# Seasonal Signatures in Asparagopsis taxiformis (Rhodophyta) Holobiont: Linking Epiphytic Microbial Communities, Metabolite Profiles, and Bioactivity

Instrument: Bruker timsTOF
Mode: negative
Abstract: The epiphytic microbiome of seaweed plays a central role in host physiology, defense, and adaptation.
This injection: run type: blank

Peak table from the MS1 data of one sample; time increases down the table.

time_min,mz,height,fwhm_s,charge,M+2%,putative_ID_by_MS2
6.06,450.8414,3.0e3,86,-,-,
6.06,270.9434,2.8e3,150,-,-,
6.06,245.1555,2.6e3,11,-,-,
6.06,447.1347,2.0e3,4,-,-,
6.07,171.1394,5.4e3,8,-,-,
6.07,308.1879,2.4e3,8,-,-,
6.07,540.8155,1.8e3,126,-,-,
6.09,367.8837,4.4e3,114,-,-,
6.09,372.8636,2.0e3,87,-,-,
6.12,440.8615,9.4e3,143,-,-,
6.12,209.1551,7.4e3,9,-,-,
6.14,425.8466,2.1e3,101,-,-,
6.16,503.8252,1.8e3,59,-,-,
6.19,355.8744,2.0e3,101,-,-,
6.21,100.9859,9.8e3,139,-,-,
6.21,416.8430,5.8e3,130,-,-,
6.21,269.2131,3.4e3,5,-,-,
6.21,576.8048,1.7e3,73,-,-,
6.23,206.1557,5.7e3,6,-,-,
6.23,401.8712,2.1e3,135,-,-,
6.27,546.8262,3.0e3,108,-,-,
6.29,235.1220,5.0e4,7,1,-,
6.29,221.1551,2.9e4,7,1,-,
6.29,292.1926,2.4e4,7,1,-,C17H26NO3-
6.29,116.9287,2.0e4,301,-,-,
6.29,352.2133,3.6e3,6,-,-,
6.29,220.1473,3.5e3,9,-,-,
6.29,207.1396,3.0e3,6,-,-,
6.29,328.1693,2.5e3,5,-,-,
6.31,612.7985,4.5e3,130,-,-,
6.33,384.8770,2.2e3,133,-,-,
6.35,506.8335,6.1e3,141,-,-,
6.35,223.0288,3.9e3,7,-,-,
6.35,310.9360,2.7e3,164,-,-,
6.36,334.8972,2.4e4,151,-,-,
6.36,204.9138,5.1e3,234,-,-,
6.36,408.8566,2.5e3,120,-,-,
6.36,290.1768,1.9e3,4,-,-,
6.38,458.8294,2.4e3,167,-,-,
6.40,400.8691,2.2e4,137,-,-,
6.40,294.9046,2.0e4,157,-,-,
6.40,376.9078,3.1e3,135,-,-,
6.40,241.2180,1.7e3,17,-,-,
6.40,564.7945,1.6e3,75,-,-,
6.41,144.9651,1.6e3,22,-,-,
6.45,188.9398,3.6e4,227,-,-,
6.48,556.8044,2.1e3,87,-,-,
6.50,277.1852,2.8e4,11,1,-,
6.50,244.9066,4.5e3,168,-,-,
6.50,381.8710,2.0e3,85,-,-,
6.52,228.9325,2.2e4,217,-,-,
6.52,416.9002,2.2e3,140,-,-,
6.54,162.9605,4.7e3,223,-,-,
6.57,375.8708,2.5e3,111,-,-,
6.59,271.2289,4.7e3,7,-,-,
6.59,522.8075,2.3e3,177,-,-,
6.64,522.8075,2.3e3,177,-,-,
6.66,297.1540,7.4e3,10,-,-,
6.66,166.9578,2.9e3,163,-,-,
6.68,265.1487,1.9e4,7,1,-,
6.68,456.8357,4.3e3,138,-,-,
6.68,246.9431,2.0e3,190,-,-,
6.72,310.8786,5.2e3,159,-,-,
6.72,140.9785,4.4e3,199,-,-,
6.72,562.8010,1.9e3,136,-,-,
6.75,291.2007,2.3e4,11,1,7,
6.79,122.9679,1.2e4,217,-,-,
6.81,206.9505,1.4e4,223,-,-,
6.81,312.9151,9.2e3,202,-,-,
6.82,350.8712,6.0e3,144,-,-,
6.86,594.9646,3.9e3,5,-,-,
6.90,311.1696,2.7e4,10,1,-,
6.95,309.1749,1.1e4,6,-,-,
6.99,305.2165,1.7e4,10,1,-,
7.02,274.1820,8.2e3,6,-,-,
7.08,199.1708,6.4e3,6,-,-,
7.08,353.2010,5.9e3,6,-,-,
7.09,824.7264,1.9e3,127,-,-,
7.11,184.9684,1.7e3,139,-,-,
7.13,628.7723,1.8e3,113,-,-,
7.15,325.1851,3.8e4,10,1,6,
7.15,471.1425,1.6e3,7,-,-,
7.17,397.2275,3.3e3,6,-,-,
7.20,293.1789,1.5e4,7,1,-,
7.24,319.2318,5.8e3,11,-,-,
7.36,299.2598,1.6e3,6,-,-,
7.38,339.2009,2.9e4,11,1,6,
7.43,225.1866,5.7e3,6,-,-,
7.45,653.3029,7.4e3,6,1,-,
7.49,337.2064,6.1e3,6,-,-,
7.54,213.1863,3.0e3,14,-,-,
7.61,381.2330,4.8e3,5,-,-,
7.63,473.2837,1.7e4,6,1,-,
7.68,425.2584,2.1e3,4,-,-,
7.71,321.2116,4.7e3,5,-,-,
7.75,297.2445,1.8e3,18,-,-,
7.76,392.8572,2.6e3,140,-,-,
7.80,118.9520,2.8e3,110,-,-,
7.82,352.8642,3.9e3,183,-,-,
7.82,263.1661,2.9e3,5,-,-,
7.87,313.2756,4.4e3,6,-,-,
7.87,233.1552,3.8e3,6,-,-,
7.90,239.2024,8.7e3,6,-,-,
7.98,255.2337,3.7e4,10,1,-,
8.02,227.2024,7.7e4,6,1,-,
8.03,180.9266,2.3e3,102,-,-,
8.12,250.1458,2.9e3,5,-,-,
8.17,575.2057,1.7e3,57,-,-,
8.19,246.8989,3.8e3,111,-,-,
8.19,286.8915,3.4e3,95,-,-,
8.23,331.2898,1.8e3,16,-,-,
8.28,205.1603,1.7e5,6,1,-,C14H21O-
8.36,253.2181,1.2e5,7,1,-,
8.36,443.1426,2.0e3,65,-,-,
8.40,134.9735,2.7e3,108,-,-,
8.42,281.2495,1.0e4,15,1,-,
8.42,535.2134,2.7e3,76,-,-,
8.46,511.2526,1.8e3,57,-,-,
8.51,241.2179,8.0e4,7,1,-,
8.55,353.3069,1.8e4,7,1,-,
8.55,343.2684,2.3e3,53,-,-,
8.61,117.9289,2.8e3,273,-,-,
8.65,680.6210,5.1e3,122,1,-,
8.67,484.3064,1.3e4,6,-,-,
8.67,341.3072,4.1e3,7,-,-,
8.69,327.1802,2.0e3,42,-,-,
8.70,469.2402,4.2e3,80,-,-,
8.72,279.2338,2.1e4,7,1,-,
8.76,429.2483,7.2e3,76,1,-,
8.78,534.3034,7.7e3,5,-,-,
8.78,487.2038,2.0e3,42,-,-,
8.81,267.2336,2.6e4,8,1,-,
8.81,351.2915,8.7e3,8,-,-,
8.83,341.2708,3.1e3,4,-,-,
8.83,156.9554,2.1e3,46,-,-,
8.89,521.2209,1.8e3,38,-,-,
8.92,467.2314,4.9e3,75,-,-,
8.92,470.2615,1.9e3,64,-,-,
8.96,369.2814,2.7e3,59,-,-,
8.98,255.2337,1.4e6,6,1,2,
8.98,295.2262,7.0e3,7,-,-,
8.98,561.4391,2.7e3,5,-,-,
8.98,729.6281,2.2e3,5,-,-,
8.98,468.2336,1.9e3,64,-,-,
8.98,401.1903,1.9e3,5,-,-,
9.00,585.5298,1.7e4,7,1,-,
9.00,323.2211,6.7e3,7,-,-,
9.00,337.2372,4.2e3,7,-,-,
9.00,313.1926,3.7e3,6,-,-,
9.00,373.2033,3.4e3,5,-,-,
9.00,663.5070,2.7e3,5,-,-,
9.06,489.2697,3.5e3,79,-,-,
9.06,487.1952,2.0e3,37,-,-,
9.08,672.2941,3.7e3,18,-,-,
9.11,690.2851,2.5e4,32,1,-,
9.11,284.2606,1.1e4,29,1,-,
9.11,489.1928,2.3e3,64,-,-,
9.13,658.2795,4.8e3,18,1,-,
9.16,465.2251,4.4e3,59,-,-,
9.21,281.2496,1.9e5,9,1,-,
9.21,469.2878,3.3e3,56,-,-,
9.21,116.9727,2.3e3,121,-,-,
9.23,295.2653,1.5e4,9,1,-,
9.23,611.5450,3.3e3,8,-,-,
9.23,740.6419,2.0e3,84,-,-,
9.26,409.2658,1.1e4,66,1,-,
9.26,475.2538,1.7e3,47,-,-,
9.28,408.2685,3.2e4,65,-,-,
9.31,676.2771,1.3e4,32,1,33,
9.31,516.2892,1.0e4,25,1,-,
9.31,446.2427,7.6e3,52,-,-,
9.31,496.2832,4.9e3,22,-,-,
9.31,447.2394,3.0e3,55,-,-,
9.31,641.3075,1.6e3,16,-,-,
9.33,269.2495,6.7e4,9,1,-,
9.33,443.2431,5.8e4,51,-,-,
9.33,680.3194,9.2e3,23,1,23,
9.33,476.2768,5.5e3,25,1,-,
9.33,305.0036,1.9e3,17,-,-,
9.36,456.2716,2.5e3,30,-,-,
9.36,556.3025,2.1e3,23,-,-,
9.36,599.5444,2.0e3,15,-,-,
9.36,667.3086,1.9e3,24,-,-,
9.38,686.3098,1.0e5,23,1,6,
9.38,700.3254,5.6e4,22,1,6,C38H44F2N7O2S-
9.38,467.2875,2.5e4,61,1,-,
9.38,640.3039,5.5e3,24,-,-,
9.38,332.2951,2.0e3,29,-,-,
9.40,407.2663,1.0e5,65,-,-,
9.40,444.2452,1.8e4,50,-,-,
9.40,391.0217,1.6e3,25,-,-,
9.43,666.3040,5.0e3,24,-,-,
9.43,405.0374,1.7e3,19,-,-,
9.45,445.2404,2.4e4,52,-,-,
9.45,455.2715,3.5e3,36,-,-,
9.47,307.2652,4.6e3,5,-,-,
9.52,453.2718,2.9e4,38,1,-,
9.54,118.9185,2.3e3,58,-,-,
9.61,648.2496,1.8e3,9,-,-,
9.63,658.2785,1.7e4,11,1,-,
9.63,672.2943,9.2e3,11,1,-,
9.68,591.4640,3.5e3,34,1,-,
9.68,720.2958,3.1e3,10,-,-,
9.68,328.2861,2.3e3,10,-,-,
9.68,451.4527,1.6e3,25,-,-,
9.70,605.4797,2.3e3,30,-,-,
9.70,563.2496,2.0e3,67,-,-,
9.72,625.5598,3.5e3,7,-,-,
9.72,841.4821,2.2e3,49,-,-,
9.75,295.2650,1.3e5,7,1,3,
9.75,134.8949,2.7e3,60,-,-,
9.77,369.3021,1.9e3,13,-,-,
9.88,814.5174,1.6e3,29,-,-,
9.91,339.3277,1.1e4,13,1,-,
9.94,658.2787,3.6e4,10,1,4,
9.94,672.2947,1.5e4,10,1,-,
9.94,365.2656,4.0e3,75,-,-,
9.94,488.2583,3.9e3,10,-,-,
9.94,305.0040,3.6e3,11,-,-,
9.94,612.2737,3.0e3,9,-,-,
9.94,536.2956,3.0e3,16,-,-,
9.94,648.2491,2.0e3,7,-,-,
9.94,435.2972,1.7e3,75,-,-,
9.97,283.2651,9.0e5,7,1,2,
9.97,686.3100,3.4e5,14,1,5,
9.97,700.3257,1.3e5,14,1,6,
9.97,516.2892,2.3e4,14,1,-,
9.97,613.5614,2.3e4,7,1,-,
9.97,676.2811,2.2e4,14,1,30,
9.97,640.3044,1.8e4,14,1,-,
9.97,476.2771,1.1e4,14,1,-,
9.97,496.2830,1.0e4,14,1,-,
9.97,391.0221,9.0e3,14,-,-,
9.97,556.3023,6.5e3,14,1,-,
9.97,332.2975,5.7e3,15,-,-,
9.97,680.3193,5.6e3,14,1,-,
9.97,441.2634,5.5e3,64,-,-,
9.97,666.3039,5.4e3,15,1,-,
9.97,405.0377,5.2e3,15,-,-,
9.97,351.2530,4.9e3,7,-,-,
9.97,757.6590,3.7e3,7,-,-,
9.97,345.0165,2.7e3,14,-,-,
9.97,456.2712,2.7e3,18,-,-,
9.97,421.2817,1.6e3,44,-,-,
10.00,703.3004,2.5e3,16,-,-,
10.00,706.3925,2.4e3,39,-,-,
10.00,842.4789,1.9e3,60,-,-,
10.09,382.3775,2.4e3,20,-,-,
10.09,309.2811,2.2e3,10,-,-,
10.09,851.5103,1.6e3,36,-,-,
10.11,479.3752,2.1e3,7,-,-,
10.11,406.2891,1.9e3,73,-,-,
10.14,626.2722,3.5e3,13,-,-,
10.17,313.0796,5.3e3,7,-,-,
10.20,381.3746,8.9e3,20,-,-,
10.20,439.4162,2.1e3,44,-,-,
10.20,442.2658,2.0e3,70,-,-,
10.25,328.2869,3.8e3,9,-,-,
10.25,465.3082,2.4e3,106,-,-,
10.25,673.2970,1.8e3,7,-,-,
10.25,392.3128,1.7e3,67,-,-,
10.28,720.2961,6.8e3,10,1,-,
10.28,405.2870,6.4e3,71,-,-,
10.28,734.3108,1.9e3,7,-,-,
10.31,451.2940,1.0e4,102,1,-,
10.31,216.8335,5.4e3,109,-,-,
10.34,977.6430,2.0e4,16,1,19,
10.34,391.3117,8.9e3,86,-,-,
10.34,953.5979,8.0e3,19,1,50,
10.34,917.6213,5.8e3,16,1,22,
10.34,351.2039,3.8e3,90,-,-,
10.37,963.6270,1.8e4,17,1,19,
10.37,540.2719,8.2e3,25,1,-,
10.40,375.2944,8.5e4,66,1,6,
10.43,389.3100,1.4e5,83,1,-,
10.43,367.3589,1.2e4,15,1,-,
10.43,214.8354,3.1e3,100,-,-,
10.46,218.8314,3.1e3,113,-,-,
10.46,297.2806,2.6e3,32,-,-,
10.49,556.3035,2.0e3,15,-,-,
10.51,686.3099,1.5e5,15,1,6,
10.51,700.3256,5.7e4,15,1,7,
10.51,391.0217,4.3e3,15,-,-,
10.51,476.2770,4.0e3,15,-,-,
10.51,496.2832,3.6e3,13,-,-,
10.51,332.2968,3.1e3,13,-,-,
10.54,676.2797,1.3e4,15,1,31,
10.54,405.0373,2.5e3,15,-,-,
10.54,423.4215,1.8e3,50,-,-,
10.59,329.2891,1.1e5,119,1,6,
10.59,750.3058,2.2e3,12,-,-,
10.62,668.3196,1.5e4,10,1,-,
10.62,682.3347,6.1e3,16,1,-,
10.68,720.2963,7.5e3,16,1,-,
10.68,328.2862,3.6e3,13,-,-,
10.68,734.3111,3.3e3,13,-,-,
10.68,710.2658,2.2e3,9,-,-,
10.71,112.9859,3.4e4,91,-,-,
10.71,823.5583,2.1e4,24,1,15,
10.71,837.5747,1.9e4,22,1,16,
10.71,813.5288,8.3e3,22,1,38,
10.71,523.3934,2.2e3,79,-,-,
10.71,221.1551,1.9e3,118,-,-,
10.74,326.2709,2.3e4,9,1,-,
10.74,747.5287,7.9e3,13,1,21,
10.74,761.5453,7.5e3,13,1,-,
10.74,736.2900,6.0e3,11,1,-,
10.74,409.3120,4.6e3,7,-,-,
10.74,182.9891,4.5e3,148,-,-,
10.74,344.2813,4.2e3,16,-,-,
10.74,732.2960,3.7e3,7,-,-,
10.74,737.4974,3.1e3,15,-,-,
10.74,777.5528,3.0e3,31,1,-,
10.74,989.6437,2.7e3,13,-,-,
10.74,726.2622,2.6e3,7,-,-,
10.74,451.4529,2.0e3,76,-,-,
10.74,363.1857,2.0e3,74,-,-,
10.74,345.2841,1.8e3,25,-,-,
10.77,519.3916,2.8e5,83,1,13,
10.77,126.9053,1.4e5,157,-,-,
10.77,663.4891,6.5e3,81,1,-,
10.77,282.2810,6.0e3,9,-,-,
10.77,548.4258,3.2e3,71,-,-,
10.77,1003.6589,2.4e3,15,1,-,
10.77,100.9338,2.0e3,150,-,-,
10.77,691.2880,1.7e3,57,-,-,
10.80,654.3037,6.0e4,9,1,5,
10.80,162.9828,2.0e4,7,-,-,
10.80,450.2971,1.8e4,88,-,-,
10.80,395.3902,1.7e4,22,1,-,
10.80,832.6789,6.4e3,73,1,-,
10.83,818.3093,7.3e3,26,1,-,
10.83,653.5378,2.4e3,41,-,-,
10.83,144.9652,2.0e3,245,-,-,
10.83,294.1802,1.9e3,32,-,-,
10.83,170.8454,1.8e3,67,-,-,
10.86,832.3252,7.2e3,24,1,-,
10.86,161.1007,6.0e3,46,-,-,
10.86,380.7148,4.3e3,45,-,-,
10.86,403.3257,3.8e3,78,-,-,
10.89,449.2953,4.7e4,90,-,-,
10.89,547.4230,6.6e3,78,-,-,
10.89,953.5981,6.3e3,15,1,49,
10.89,917.6219,4.7e3,15,1,-,
10.89,549.3844,4.5e3,66,1,-,
10.89,621.4837,1.9e3,58,-,-,
10.93,305.1982,4.1e4,75,1,9,
10.93,484.3065,3.5e4,9,1,-,
10.93,977.6431,1.7e4,17,1,21,
10.93,963.6269,1.7e4,19,1,21,
10.93,691.5812,3.2e3,66,-,-,
10.93,359.0157,2.7e3,11,-,-,
10.93,536.3832,2.3e3,94,-,-,
10.93,553.3127,2.0e3,84,-,-,
10.93,418.3444,1.6e3,53,-,-,
10.96,537.3938,4.3e3,36,1,-,
10.96,614.3592,3.8e3,79,1,-,
10.96,759.6194,3.6e3,58,1,-,
10.96,320.9988,3.5e3,11,-,-,
10.96,724.6125,2.1e3,29,-,-,
10.96,172.9108,1.9e3,89,-,-,
10.96,801.5419,1.8e3,13,-,-,
10.96,808.2812,1.7e3,24,-,-,
10.96,502.4188,1.6e3,26,-,-,
10.99,533.4073,1.4e5,54,1,13,
10.99,485.2722,3.4e3,64,1,52,
10.99,539.3275,3.4e3,52,-,-,
10.99,172.8434,3.4e3,71,-,-,
10.99,731.4374,3.2e3,27,1,-,
10.99,678.6054,2.9e3,32,1,-,
10.99,724.6471,2.7e3,50,1,-,
10.99,611.3845,2.5e3,44,-,-,
10.99,728.6396,2.5e3,40,-,-,
10.99,555.3110,2.3e3,48,-,-,
10.99,719.7436,2.3e3,13,-,-,
10.99,171.1031,2.1e3,77,-,-,
10.99,719.1356,1.9e3,14,-,-,
10.99,612.3860,1.7e3,39,-,-,
10.99,171.1394,1.7e3,52,-,-,
10.99,625.4007,1.6e3,24,-,-,
10.99,421.2823,1.6e3,18,-,-,
11.02,718.3160,1.3e6,14,1,6,
11.02,694.2716,3.0e5,14,1,35,
11.02,473.3860,2.4e5,60,1,11,
11.02,509.3628,2.0e5,28,1,44,
11.02,687.5797,1.3e5,63,1,23,
11.02,677.5508,9.6e4,22,1,51,
11.02,701.5953,8.6e4,41,1,24,
11.02,617.4835,8.3e4,72,1,22,
11.02,533.3531,6.5e4,40,1,20,
11.02,423.0282,6.2e4,16,1,-,
11.02,587.3404,4.1e4,33,1,52,
11.02,579.3587,3.4e4,69,1,19,
11.02,641.5743,3.2e4,40,1,18,
11.02,785.6708,2.8e4,54,1,31,
11.02,551.3638,2.3e4,39,1,20,
11.02,593.3749,2.2e4,41,1,24,
11.02,365.1650,1.8e4,62,1,14,
11.02,821.6472,1.2e4,21,1,52,
11.02,611.3306,1.1e4,44,1,24,
